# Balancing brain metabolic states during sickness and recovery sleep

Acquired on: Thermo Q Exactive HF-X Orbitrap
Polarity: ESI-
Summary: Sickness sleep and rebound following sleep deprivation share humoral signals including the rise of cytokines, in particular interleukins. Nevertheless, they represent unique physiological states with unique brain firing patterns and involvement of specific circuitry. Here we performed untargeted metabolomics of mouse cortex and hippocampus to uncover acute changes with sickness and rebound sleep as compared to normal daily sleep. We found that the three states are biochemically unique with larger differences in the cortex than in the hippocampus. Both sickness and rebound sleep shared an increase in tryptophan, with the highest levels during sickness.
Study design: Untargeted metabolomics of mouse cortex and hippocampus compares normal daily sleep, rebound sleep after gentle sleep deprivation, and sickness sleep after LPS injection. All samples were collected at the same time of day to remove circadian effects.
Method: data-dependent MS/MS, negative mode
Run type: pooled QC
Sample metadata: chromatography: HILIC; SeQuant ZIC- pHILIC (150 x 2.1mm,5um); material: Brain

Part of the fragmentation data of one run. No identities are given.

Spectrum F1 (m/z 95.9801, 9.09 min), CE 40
76.9700 ... 2, 77.9696 ... 100, 78.9590 ... 9, 95.9802 ... 40

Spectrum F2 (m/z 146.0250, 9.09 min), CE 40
102.0559 ... 100, 116.6076 ... 1, 128.0353 ... 49

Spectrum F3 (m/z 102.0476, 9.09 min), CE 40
57.7198 ... 100, 87.8245 ... 96, 97.8597 ... 91

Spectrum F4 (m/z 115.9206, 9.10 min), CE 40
63.0761 ... 1, 96.0057 ... 1, 99.9257 ... 36, 115.9206 ... 100

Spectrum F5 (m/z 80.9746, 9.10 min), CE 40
62.9640 ... 6, 78.9590 ... 100, 80.9746 ... 97

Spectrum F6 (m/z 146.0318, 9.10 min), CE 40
85.0292 ... 1, 102.0559 ... 100, 128.0352 ... 47, 129.0205 ... 1

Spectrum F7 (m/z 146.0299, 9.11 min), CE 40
146.0458 ... 100, 167.6478 ... 4, 179.1030 ... 5, 233.0735 ... 6, 238.4914 ... 4, 384.6949 ... 6, 1378.3209 ... 7

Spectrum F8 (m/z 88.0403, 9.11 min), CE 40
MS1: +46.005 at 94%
88.0403 ... 100

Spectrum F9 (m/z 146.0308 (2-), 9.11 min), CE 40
51.9632 ... 1, 68.9139 ... 1, 78.6994 ... 1, 85.0292 ... 1, 102.0559 ... 100, 128.0353 ... 56, 138.0664 ... 1

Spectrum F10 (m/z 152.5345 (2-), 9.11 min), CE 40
74.0248 ... 24, 78.9589 ... 7, 86.0246 ... 4, 99.0563 ... 2, 102.4838 ... 2, 107.0664 ... 100, 122.0372 ... 3, 125.0966 ... 2,
128.0350 ... 5, 134.0491 ... 58, 254.7345 ... 2

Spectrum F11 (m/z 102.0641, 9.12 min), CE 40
63.8792 ... 66, 77.1713 ... 59, 84.0454 ... 100

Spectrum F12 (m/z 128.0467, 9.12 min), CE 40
82.0297 ... 100, 84.0452 ... 42

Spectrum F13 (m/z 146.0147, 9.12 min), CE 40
102.0560 ... 100, 109.0187 ... 1, 128.0352 ... 50

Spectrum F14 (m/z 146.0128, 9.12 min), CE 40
85.0293 ... 1, 102.0560 ... 100, 128.0352 ... 47

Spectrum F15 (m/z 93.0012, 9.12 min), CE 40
65.0395 ... 27, 73.0115 ... 38, 74.9907 ... 100, 76.9876 ... 59, 93.0013 ... 35

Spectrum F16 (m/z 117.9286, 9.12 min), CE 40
72.0092 ... 1, 74.0246 ... 2, 99.9257 ... 1, 100.9258 ... 25, 101.9239 ... 2, 117.9285 ... 100

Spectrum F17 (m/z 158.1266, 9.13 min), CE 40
62.9640 ... 93, 78.9589 ... 8, 115.0751 ... 2, 125.9293 ... 4, 140.9414 ... 30, 158.1267 ... 100

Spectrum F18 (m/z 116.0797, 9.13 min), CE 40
73.0296 ... 2, 99.9258 ... 100, 100.9258 ... 2, 116.0798 ... 5

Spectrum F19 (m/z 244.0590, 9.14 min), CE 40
60.9929 ... 39, 78.9589 ... 53, 82.9443 ... 6, 95.9617 ... 26, 96.9694 ... 57, 97.9313 ... 30, 98.0246 ... 5, 98.9390 ... 72,
102.0563 ... 5, 113.9261 ... 100, 114.9340 ... 71, 122.9849 ... 14, 123.9928 ... 4, 128.0548 ... 3, 130.0966 ... 2, 146.0453 ... 14,
152.0119 ... 8, 163.9659 ... 6, 181.9762 ... 22, 225.9663 ... 4, 232.8563 ... 3

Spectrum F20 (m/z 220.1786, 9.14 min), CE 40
55.0363 ... 1, 55.0442 ... 1, 55.0468 ... 1, 115.9293 ... 2, 127.9290 ... 1, 148.0528 ... 6, 182.9637 ... 1, 202.0980 ... 1,
205.1233 ... 23, 205.1445 ... 1, 220.1791 ... 100

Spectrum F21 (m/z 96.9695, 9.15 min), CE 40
76.9700 ... 1, 78.9590 ... 100, 78.9665 ... 16, 96.9696 ... 17

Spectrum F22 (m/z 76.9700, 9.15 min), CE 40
59.9671 ... 2, 59.9852 ... 2, 61.9640 ... 1, 76.9700 ... 100

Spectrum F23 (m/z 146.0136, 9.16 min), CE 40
61.7551 ... 1, 70.1673 ... 1, 102.0559 ... 100, 112.2031 ... 2, 128.0352 ... 51

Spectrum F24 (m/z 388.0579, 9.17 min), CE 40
128.0352 ... 71, 143.0464 ... 68, 176.9240 ... 32, 294.7166 ... 32, 306.0777 ... 100, 362.1017 ... 35

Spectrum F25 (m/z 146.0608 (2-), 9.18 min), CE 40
65.2031 ... 1, 69.6006 ... 1, 70.5571 ... 1, 74.3418 ... 1, 80.5720 ... 1, 102.0559 ... 100, 122.7923 ... 1, 128.0352 ... 48,
169.2766 ... 1, 231.3607 ... 2

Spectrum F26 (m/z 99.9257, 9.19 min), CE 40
58.0297 ... 6, 99.9257 ... 100

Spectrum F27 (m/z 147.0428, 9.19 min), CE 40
59.0135 ... 3, 87.0083 ... 3, 102.0560 ... 24, 103.0593 ... 100, 129.0389 ... 55

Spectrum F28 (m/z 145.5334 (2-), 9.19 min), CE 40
85.0294 ... 1, 102.0559 ... 100, 128.0352 ... 56

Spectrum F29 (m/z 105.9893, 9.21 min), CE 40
59.9963 ... 100, 78.9590 ... 19, 105.9894 ... 14

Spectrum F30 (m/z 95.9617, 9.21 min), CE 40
76.9700 ... 1, 77.9696 ... 46, 78.9590 ... 100, 95.9617 ... 12
